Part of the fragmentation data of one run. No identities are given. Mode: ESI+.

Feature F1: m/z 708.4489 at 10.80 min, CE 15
| MZ | rel_int |
| ----- | ----- |
| 658.4144 | 1.000 |
| 685.4192 | 0.543 |
| 696.9396 | 0.534 |
| 706.7815 | 0.517 |
| 556.3295 | 0.509 |
| 700.0975 | 0.492 |
| 663.8835 | 0.479 |
| 380.7431 | 0.475 |
| 613.3850 | 0.462 |
| 684.4267 | 0.458 |
| 641.9843 | 0.449 |
| 496.4926 | 0.445 |
| 533.3318 | 0.445 |
| 504.5553 | 0.432 |
| 706.9198 | 0.428 |
| 706.6047 | 0.420 |
| 698.9198 | 0.415 |
| 373.2275 | 0.404 |
| 436.0230 | 0.403 |
| 702.9298 | 0.403 |
| 682.0471 | 0.377 |
| 690.5728 | 0.373 |
| 705.0792 | 0.373 |
| 485.2972 | 0.369 |
| 350.2084 | 0.360 |
| 607.3359 | 0.360 |
| 674.5098 | 0.360 |
| 699.3088 | 0.360 |
| 180.1066 | 0.356 |
| 706.8300 | 0.356 |
| 697.4365 | 0.355 |
| 632.8814 | 0.331 |
| 580.3987 | 0.326 |
| 699.5917 | 0.322 |
| 547.6953 | 0.318 |
| 675.5911 | 0.318 |

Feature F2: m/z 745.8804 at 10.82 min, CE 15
| MZ | rel_int |
| ----- | ----- |
| 720.6588 | 1.000 |
| 741.4680 | 0.989 |
| 703.0084 | 0.835 |
| 591.1312 | 0.785 |
| 658.7339 | 0.766 |
| 530.5339 | 0.638 |
| 722.1565 | 0.617 |
| 729.4714 | 0.617 |
| 736.1163 | 0.590 |
| 654.4053 | 0.575 |
| 735.8423 | 0.575 |
| 727.6275 | 0.553 |
| 631.9146 | 0.548 |
| 740.5238 | 0.542 |
| 732.2095 | 0.505 |
| 465.9494 | 0.494 |
| 735.4668 | 0.489 |
| 736.6077 | 0.477 |
| 670.0799 | 0.473 |
| 716.2618 | 0.473 |
| 689.9379 | 0.468 |
| 684.7072 | 0.463 |
| 554.1288 | 0.457 |
| 638.1816 | 0.457 |
| 704.6247 | 0.457 |
| 133.0879 | 0.452 |
| 733.9593 | 0.452 |
| 735.6633 | 0.436 |
| 269.7621 | 0.431 |
| 735.8030 | 0.423 |
| 530.8167 | 0.420 |
| 650.7448 | 0.415 |

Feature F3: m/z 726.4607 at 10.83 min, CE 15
| MZ | rel_int |
| ----- | ----- |
| 726.4593 | 1.000 |
| 714.7849 | 0.285 |
| 697.4355 | 0.245 |
| 644.7519 | 0.210 |
| 700.1165 | 0.182 |
| 716.7794 | 0.164 |
| 697.5569 | 0.154 |
| 724.4387 | 0.154 |
| 713.9592 | 0.153 |
| 703.5673 | 0.152 |
| 611.1318 | 0.140 |
| 704.6157 | 0.140 |
| 712.0665 | 0.140 |
| 695.9941 | 0.130 |
| 535.7760 | 0.125 |
| 698.2363 | 0.121 |
| 707.8593 | 0.121 |
| 607.3672 | 0.118 |
| 365.2342 | 0.116 |
| 542.3304 | 0.116 |
| 714.9056 | 0.116 |
| 716.2589 | 0.114 |
| 523.9907 | 0.113 |
| 711.8469 | 0.113 |
| 516.7249 | 0.112 |
| 592.3488 | 0.112 |

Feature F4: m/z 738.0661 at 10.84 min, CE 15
| MZ | rel_int |
| ----- | ----- |
| 738.0751 | 1.000 |
| 738.0552 | 0.628 |
| 723.8645 | 0.276 |
| 728.1822 | 0.274 |
| 651.0717 | 0.215 |
| 512.0698 | 0.211 |
| 508.3242 | 0.189 |
| 651.1546 | 0.176 |
| 726.9586 | 0.170 |
| 711.8349 | 0.159 |
| 685.4271 | 0.155 |
| 519.3188 | 0.152 |
| 523.9656 | 0.150 |
| 464.7858 | 0.147 |
| 577.3629 | 0.147 |
| 642.6154 | 0.147 |
| 729.7689 | 0.135 |
| 725.2535 | 0.133 |
| 724.4582 | 0.129 |
| 719.8066 | 0.126 |
| 723.7241 | 0.124 |
| 601.3660 | 0.123 |
| 213.1133 | 0.118 |
| 724.0626 | 0.117 |
| 518.1537 | 0.115 |
| 547.1699 | 0.114 |
| 640.2693 | 0.114 |
| 617.4137 | 0.109 |

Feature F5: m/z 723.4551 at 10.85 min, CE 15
| MZ | rel_int |
| ----- | ----- |
| 723.4544 | 1.000 |
| 712.0414 | 0.465 |
| 613.5456 | 0.368 |
| 529.6567 | 0.330 |
| 709.0582 | 0.324 |
| 716.9932 | 0.305 |
| 713.8948 | 0.287 |
| 449.9460 | 0.274 |
| 508.3109 | 0.228 |
| 713.8832 | 0.219 |
| 479.2969 | 0.213 |
| 485.2879 | 0.205 |
| 591.6360 | 0.205 |
| 503.3276 | 0.203 |
| 720.2796 | 0.200 |
| 257.8347 | 0.198 |
| 677.0957 | 0.196 |
| 681.1002 | 0.194 |
| 717.9125 | 0.190 |
| 706.6331 | 0.188 |
| 548.3319 | 0.184 |
| 422.3777 | 0.180 |
| 526.1216 | 0.180 |
| 713.3743 | 0.177 |
| 702.6682 | 0.175 |
| 613.3893 | 0.173 |
| 578.3470 | 0.169 |
| 670.7306 | 0.165 |
| 712.0559 | 0.163 |
| 650.0614 | 0.161 |
| 711.7816 | 0.159 |
| 719.4589 | 0.159 |

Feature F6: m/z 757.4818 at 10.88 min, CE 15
| MZ | rel_int |
| ----- | ----- |
| 184.0742 | 1.000 |
| 757.4829 | 0.095 |
| 233.9140 | 0.076 |
| 733.6124 | 0.063 |
| 748.4768 | 0.061 |
| 740.8534 | 0.059 |
| 649.2302 | 0.054 |
| 703.6113 | 0.054 |
| 185.0781 | 0.053 |
| 731.2850 | 0.053 |
| 690.4065 | 0.050 |
| 698.8469 | 0.050 |
| 627.8879 | 0.050 |
| 723.2758 | 0.050 |
| 616.3875 | 0.049 |
| 668.0138 | 0.048 |
| 421.7734 | 0.047 |
| 739.4431 | 0.047 |
| 748.1385 | 0.047 |
| 748.2932 | 0.047 |
| 720.4640 | 0.046 |
| 506.3306 | 0.046 |
| 324.6880 | 0.043 |
| 736.6638 | 0.040 |
| 738.7208 | 0.040 |
| 425.7730 | 0.039 |
| 745.3156 | 0.039 |
| 750.9838 | 0.038 |
| 449.5283 | 0.038 |
| 563.5939 | 0.038 |
| 651.0873 | 0.038 |
| 741.9872 | 0.038 |
| 747.4693 | 0.038 |
| 174.0744 | 0.037 |
| 747.2576 | 0.037 |

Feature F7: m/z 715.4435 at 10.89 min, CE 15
| MZ | rel_int |
| ----- | ----- |
| 715.4380 | 1.000 |
| 689.5991 | 0.470 |
| 711.9694 | 0.412 |
| 660.5985 | 0.391 |
| 658.8408 | 0.374 |
| 695.4172 | 0.374 |
| 495.8184 | 0.356 |
| 703.4387 | 0.356 |
| 518.0792 | 0.351 |
| 89.0597 | 0.340 |
| 660.4405 | 0.328 |
| 690.5718 | 0.320 |
| 636.3810 | 0.305 |
| 620.5436 | 0.297 |
| 530.3046 | 0.295 |
| 691.7852 | 0.287 |
| 700.0468 | 0.287 |
| 613.6323 | 0.285 |
| 705.5863 | 0.282 |
| 674.9144 | 0.262 |
| 704.4315 | 0.262 |
| 257.1334 | 0.258 |
| 504.9992 | 0.251 |
| 585.9249 | 0.246 |
| 665.9420 | 0.239 |
| 696.2513 | 0.239 |
| 701.9565 | 0.234 |
| 712.0373 | 0.231 |
| 685.4302 | 0.229 |
| 707.6437 | 0.229 |
| 445.2753 | 0.224 |
| 493.3007 | 0.219 |
| 628.8901 | 0.219 |
| 647.2343 | 0.216 |

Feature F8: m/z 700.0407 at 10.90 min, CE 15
| MZ | rel_int |
| ----- | ----- |
| 700.0412 | 1.000 |
| 689.6021 | 0.360 |
| 692.2913 | 0.200 |
| 659.7527 | 0.198 |
| 643.5928 | 0.190 |
| 685.6309 | 0.186 |
| 629.3675 | 0.163 |
| 675.9030 | 0.157 |
| 562.0276 | 0.155 |
| 529.6691 | 0.153 |
| 465.5674 | 0.149 |
| 689.9351 | 0.146 |
| 678.2706 | 0.134 |
| 627.3992 | 0.129 |
| 682.7296 | 0.124 |
| 555.8457 | 0.120 |
| 689.2381 | 0.120 |
| 689.8516 | 0.120 |
| 89.0606 | 0.119 |
| 324.1955 | 0.115 |
| 696.8356 | 0.115 |
| 515.3489 | 0.113 |
| 561.9958 | 0.113 |
| 641.0538 | 0.113 |
| 679.6799 | 0.113 |
| 438.2628 | 0.112 |
| 672.9368 | 0.108 |
| 688.8279 | 0.108 |
| 678.9379 | 0.107 |

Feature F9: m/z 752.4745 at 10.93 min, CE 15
| MZ | rel_int |
| ----- | ----- |
| 721.0548 | 1.000 |
| 741.0635 | 0.536 |
| 741.5551 | 0.464 |
| 701.0136 | 0.439 |
| 737.4763 | 0.421 |
| 701.0339 | 0.418 |
| 713.5692 | 0.399 |
| 708.1867 | 0.390 |
| 423.2625 | 0.386 |
| 720.6754 | 0.380 |
| 682.6299 | 0.377 |
| 687.7554 | 0.371 |
| 691.8539 | 0.361 |
| 715.1014 | 0.343 |
| 732.3178 | 0.333 |
| 713.0606 | 0.330 |
| 698.4482 | 0.327 |
| 740.8391 | 0.324 |
| 607.3851 | 0.321 |
| 723.9481 | 0.315 |
| 524.9824 | 0.309 |
| 573.8533 | 0.305 |
| 714.8585 | 0.305 |
| 747.7048 | 0.305 |
| 502.9959 | 0.296 |
| 730.9651 | 0.296 |
| 737.7232 | 0.290 |

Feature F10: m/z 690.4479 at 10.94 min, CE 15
| MZ | rel_int |
| ----- | ----- |
| 442.4615 | 1.000 |
| 665.3911 | 0.837 |
| 408.7616 | 0.824 |
| 682.4210 | 0.824 |
| 690.4489 | 0.815 |
| 652.6174 | 0.767 |
| 666.0647 | 0.679 |
| 543.4911 | 0.667 |
| 632.2709 | 0.648 |
| 657.3959 | 0.648 |
| 630.1362 | 0.610 |
| 461.2722 | 0.566 |
| 646.3745 | 0.547 |
| 645.8290 | 0.541 |
| 667.5757 | 0.510 |
| 522.6607 | 0.497 |
| 554.3623 | 0.497 |
| 577.6961 | 0.484 |
| 680.0739 | 0.484 |
| 688.8278 | 0.484 |
| 682.1989 | 0.478 |
| 544.6724 | 0.472 |
| 679.4413 | 0.467 |
| 672.6769 | 0.459 |
| 388.9915 | 0.446 |
| 626.3878 | 0.446 |
| 655.8405 | 0.446 |
| 470.9636 | 0.434 |
| 673.6505 | 0.434 |
| 502.0130 | 0.428 |
| 551.5977 | 0.428 |
| 655.1544 | 0.421 |

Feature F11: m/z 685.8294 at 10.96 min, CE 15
| MZ | rel_int |
| ----- | ----- |
| 685.8198 | 1.000 |
| 675.2596 | 0.927 |
| 675.4490 | 0.693 |
| 685.8311 | 0.685 |
| 636.0734 | 0.656 |
| 643.5706 | 0.642 |
| 673.8472 | 0.627 |
| 412.4985 | 0.608 |
| 672.4295 | 0.503 |
| 572.6849 | 0.465 |
| 676.4078 | 0.428 |
| 659.2511 | 0.425 |
| 665.5613 | 0.408 |
| 677.0923 | 0.370 |
| 566.6981 | 0.367 |
| 677.7848 | 0.357 |
| 678.3377 | 0.340 |
| 674.2211 | 0.333 |
| 537.4995 | 0.330 |
| 152.0885 | 0.306 |
| 647.1406 | 0.306 |
| 668.9037 | 0.302 |
| 519.3032 | 0.292 |
| 655.6498 | 0.292 |
| 490.8865 | 0.289 |
| 601.7955 | 0.282 |
| 474.3036 | 0.278 |
| 495.3027 | 0.275 |
| 610.6537 | 0.275 |
| 557.3507 | 0.268 |
| 672.9287 | 0.268 |
| 316.1847 | 0.263 |
| 601.0544 | 0.261 |
| 653.4170 | 0.261 |
| 472.7778 | 0.258 |

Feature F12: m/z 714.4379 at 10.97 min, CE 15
| MZ | rel_int |
| ----- | ----- |
| 714.4417 | 1.000 |
| 706.7824 | 0.662 |
| 700.0334 | 0.550 |
| 693.5842 | 0.498 |
| 701.9334 | 0.487 |
| 665.4026 | 0.477 |
| 670.9171 | 0.477 |
| 682.9210 | 0.477 |
| 700.2494 | 0.473 |
| 700.4496 | 0.460 |
| 687.2537 | 0.453 |
| 646.9072 | 0.443 |
| 703.6513 | 0.412 |
| 598.0331 | 0.395 |
| 601.1951 | 0.391 |
| 605.3840 | 0.383 |
| 681.1055 | 0.378 |
| 712.7383 | 0.378 |
| 692.0898 | 0.367 |
| 706.0089 | 0.364 |
| 646.6566 | 0.353 |
| 665.0840 | 0.353 |
| 685.7164 | 0.353 |
| 525.9771 | 0.329 |
| 689.9350 | 0.329 |
| 685.3678 | 0.323 |
| 697.0317 | 0.323 |
| 588.6134 | 0.319 |
| 589.3653 | 0.319 |
| 677.7588 | 0.319 |
| 701.4475 | 0.319 |
| 620.8813 | 0.318 |
| 609.4495 | 0.316 |
| 690.9948 | 0.309 |
| 506.2924 | 0.299 |
| 498.3089 | 0.295 |

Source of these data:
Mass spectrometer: Waters SYNAPT G2-S
